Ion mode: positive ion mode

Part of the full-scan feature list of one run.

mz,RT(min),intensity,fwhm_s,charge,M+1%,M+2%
520.481,16.64,9.5e1,13,-,-,-
642.563,16.64,9.2e1,7,-,-,-
443.335,16.64,8.1e1,23,-,-,-
486.396,16.64,7.8e1,20,-,-,-
672.653,16.64,5.1e1,8,-,-,-
474.391,16.64,5.0e1,5,-,-,-
556.451,16.65,1.1e2,9,-,-,-
451.399,16.65,9.0e1,3,-,-,-
650.652,16.65,8.1e1,23,-,-,-
488.401,16.65,8.1e1,12,-,-,-
624.639,16.65,7.4e1,16,-,-,-
544.479,16.65,6.9e1,6,-,-,-
644.606,16.65,6.9e1,3,-,-,-
583.490,16.65,6.4e1,3,-,-,-
788.312,16.65,4.2e1,3,-,-,-
195.124,16.65,3.5e1,3,-,-,-
628.548,16.66,1.1e2,3,-,-,-
584.497,16.66,9.3e1,5,-,-,-
507.454,16.66,8.7e1,14,-,-,-
464.415,16.66,8.4e1,27,-,-,-
684.567,16.66,8.2e1,3,-,-,-
646.622,16.66,7.6e1,8,-,-,-
421.356,16.66,7.2e1,8,-,-,-
535.497,16.66,6.8e1,12,-,-,-
633.608,16.66,5.8e1,9,-,-,-
368.317,16.66,5.1e1,5,-,-,-
291.251,16.66,5.0e1,8,-,-,-
595.609,16.66,4.8e1,3,-,-,-
444.360,16.66,4.7e1,5,-,-,-
704.691,16.66,4.4e1,5,-,-,-
365.294,16.66,3.4e1,6,-,-,-
435.366,16.67,8.9e1,56,-,-,-
521.474,16.67,7.2e1,11,-,-,-
497.486,16.67,4.1e1,4,-,-,-
336.295,16.67,3.9e1,3,-,-,-
723.493,16.67,3.6e1,5,-,-,-
523.400,16.67,3.4e1,4,-,-,-
463.397,16.68,1.1e2,7,-,-,-
596.610,16.68,8.1e1,2,-,-,-
505.446,16.68,7.1e1,4,-,-,-
407.333,16.68,5.4e1,11,-,-,-
451.392,16.68,1.0e2,14,-,-,-
543.444,16.68,9.5e1,10,-,-,-
588.551,16.68,9.0e1,4,-,-,-
464.409,16.68,7.9e1,13,-,-,-
499.400,16.68,7.8e1,6,-,-,-
798.595,16.68,7.4e1,3,-,-,-
509.474,16.68,6.2e1,5,-,-,-
660.500,16.68,4.8e1,10,-,-,-
583.594,16.68,4.7e1,6,-,-,-
113.134,16.68,4.7e1,3,-,-,-
688.517,16.68,4.5e1,7,-,-,-
541.546,16.68,3.6e1,10,-,-,-
423.352,16.69,9.9e1,7,-,-,-
607.599,16.69,7.0e1,11,-,-,-
749.546,16.69,6.1e1,5,-,-,-
545.398,16.69,5.5e1,4,-,-,-
420.361,16.69,5.3e1,5,-,-,-
406.356,16.69,4.9e1,6,-,-,-
491.207,16.69,4.5e1,4,-,-,-
575.529,16.69,4.4e1,5,-,-,-
349.292,16.69,4.2e1,4,-,-,-
661.638,16.69,3.9e1,4,-,-,-
765.516,16.69,3.6e1,6,-,-,-
532.217,16.69,3.6e1,3,-,-,-
465.404,16.70,1.0e2,11,-,-,-
519.456,16.70,8.2e1,10,-,-,-
397.340,16.70,8.1e1,16,-,-,-
648.642,16.70,8.0e1,6,-,-,-
610.624,16.70,7.7e1,4,-,-,-
593.581,16.70,7.1e1,8,-,-,-
502.420,16.70,6.4e1,5,-,-,-
389.289,16.70,5.6e1,13,-,-,-
141.961,16.70,5.2e1,7,-,-,-
653.522,16.70,4.7e1,6,-,-,-
426.400,16.70,4.5e1,4,-,-,-
789.605,16.70,4.1e1,4,-,-,-
437.380,16.71,1.1e2,7,-,-,-
602.562,16.71,9.7e1,4,-,-,-
495.450,16.71,8.1e1,14,-,-,-
442.370,16.71,5.2e1,5,-,-,-
582.483,16.71,5.2e1,5,-,-,-
412.383,16.71,4.6e1,9,-,-,-
758.608,16.71,4.2e1,6,-,-,-
679.448,16.71,3.5e1,4,-,-,-
783.578,16.72,9.5e1,6,1,76,-
439.390,16.72,9.2e1,12,-,-,-
453.414,16.72,7.1e1,6,-,-,-
605.581,16.72,6.3e1,7,-,-,-
705.520,16.72,5.6e1,3,-,-,-
429.323,16.72,5.5e1,5,-,-,-
577.398,16.72,5.4e1,7,-,-,-
652.677,16.72,5.1e1,4,-,-,-
560.512,16.73,8.8e1,15,-,-,-
659.527,16.73,8.3e1,11,-,-,-
514.427,16.73,5.9e1,10,-,-,-
385.292,16.73,4.7e1,6,-,-,-
652.545,16.73,4.0e1,6,-,-,-
394.329,16.73,1.0e2,7,-,-,-
503.420,16.73,8.2e1,4,-,-,-
581.583,16.73,7.8e1,4,-,-,-
929.264,16.73,6.3e1,8,-,-,-
565.553,16.73,5.5e1,9,-,-,-
369.316,16.73,4.9e1,27,-,-,-
427.392,16.73,4.5e1,3,-,-,-
363.297,16.73,4.4e1,4,-,-,-
102.074,16.73,4.0e1,5,-,-,-
493.446,16.74,8.6e1,19,-,-,-
461.380,16.74,8.5e1,6,-,-,-
638.654,16.74,5.4e1,4,-,-,-
398.365,16.74,4.9e1,7,-,-,-
745.579,16.74,4.3e1,3,-,-,-
215.125,16.74,3.8e1,10,-,-,-
714.690,16.74,3.3e1,3,-,-,-
489.408,16.75,8.9e1,5,-,-,-
422.360,16.75,8.1e1,7,-,-,-
563.533,16.75,6.4e1,4,-,-,-
938.289,16.75,6.0e1,6,-,-,-
500.405,16.75,4.6e1,6,-,-,-
649.645,16.75,4.5e1,7,-,-,-
832.632,16.75,3.8e1,5,-,-,-
349.284,16.75,3.8e1,4,-,-,-
479.421,16.76,9.8e1,9,-,-,-
657.555,16.76,9.0e1,4,-,-,-
273.168,16.76,8.9e1,26,-,-,-
603.534,16.76,8.1e1,6,-,-,-
585.478,16.76,8.0e1,3,-,-,-
939.295,16.76,6.8e1,7,1,85,-
541.447,16.76,6.0e1,3,-,-,-
368.310,16.76,5.5e1,9,-,-,-
675.507,16.76,3.5e1,4,-,-,-
700.573,16.77,1.1e2,9,-,-,-
447.352,16.77,1.1e2,5,-,-,-
422.367,16.77,8.4e1,5,-,-,-
515.417,16.77,7.9e1,4,-,-,-
367.310,16.77,6.1e1,19,-,-,-
610.515,16.77,5.8e1,12,-,-,-
654.220,16.77,5.7e1,7,-,-,-
929.242,16.77,5.3e1,3,1,73,67
291.256,16.77,5.3e1,12,-,-,-
672.640,16.77,5.2e1,3,-,-,-
690.694,16.77,4.2e1,5,-,-,-
628.208,16.77,3.6e1,5,-,-,-
656.527,16.78,1.1e2,5,-,-,-
934.659,16.78,7.4e1,4,-,-,-
664.668,16.78,7.1e1,8,-,-,-
407.334,16.78,5.5e1,6,-,-,-
597.602,16.78,4.7e1,3,-,-,-
511.508,16.78,3.9e1,4,-,-,-
582.592,16.79,1.1e2,6,-,-,-
487.389,16.79,9.4e1,5,-,-,-
557.446,16.79,9.2e1,8,-,-,-
505.440,16.79,9.1e1,11,-,-,-
450.397,16.79,8.1e1,14,-,-,-
551.530,16.79,6.8e1,5,-,-,-
668.577,16.79,5.9e1,8,-,-,-
556.580,16.79,5.3e1,8,-,-,-
686.661,16.79,4.8e1,11,-,-,-
395.337,16.79,4.3e1,3,-,-,-
651.663,16.79,4.1e1,12,-,-,-
416.309,16.79,3.9e1,4,-,-,-
588.539,16.79,1.1e2,7,-,-,-
423.357,16.79,9.2e1,8,-,-,-
415.300,16.79,8.9e1,12,-,-,-
662.657,16.79,8.1e1,20,-,-,-
502.402,16.79,7.3e1,4,-,-,-
460.372,16.79,6.0e1,13,-,-,-
597.492,16.79,5.8e1,4,-,-,-
627.195,16.79,4.4e1,5,-,-,-
758.588,16.79,3.2e1,5,-,-,-
513.423,16.80,9.6e1,4,-,-,-
670.595,16.80,9.2e1,4,-,-,-
646.630,16.80,8.7e1,5,-,-,-
463.391,16.80,8.5e1,6,-,-,-
648.643,16.80,8.0e1,8,-,-,-
591.560,16.80,7.7e1,11,-,-,-
596.520,16.80,5.9e1,6,-,-,-
433.350,16.80,5.4e1,8,-,-,-
702.701,16.80,4.2e1,13,-,-,-
526.537,16.81,6.4e1,5,-,-,-
744.581,16.81,6.4e1,5,-,-,-
674.655,16.81,5.5e1,5,-,-,-
554.564,16.82,1.0e2,12,-,-,-
540.548,16.82,9.9e1,26,-,-,-
527.430,16.82,9.8e1,14,-,-,-
462.401,16.82,6.8e1,16,-,-,-
595.593,16.82,6.6e1,4,-,-,-
403.304,16.82,6.6e1,6,-,-,-
671.571,16.82,6.3e1,8,-,-,-
658.636,16.82,6.2e1,18,-,-,-
533.471,16.82,5.9e1,3,-,-,-
625.505,16.82,5.6e1,3,-,-,-
473.367,16.83,9.0e1,11,-,-,-
530.455,16.83,8.4e1,3,-,-,-
394.343,16.83,7.7e1,8,-,-,-
704.696,16.83,4.4e1,3,-,-,-
441.361,16.84,1.1e2,3,-,-,-
532.475,16.84,9.9e1,14,-,-,-
626.541,16.84,8.7e1,5,-,-,-
579.564,16.84,7.5e1,8,-,-,-
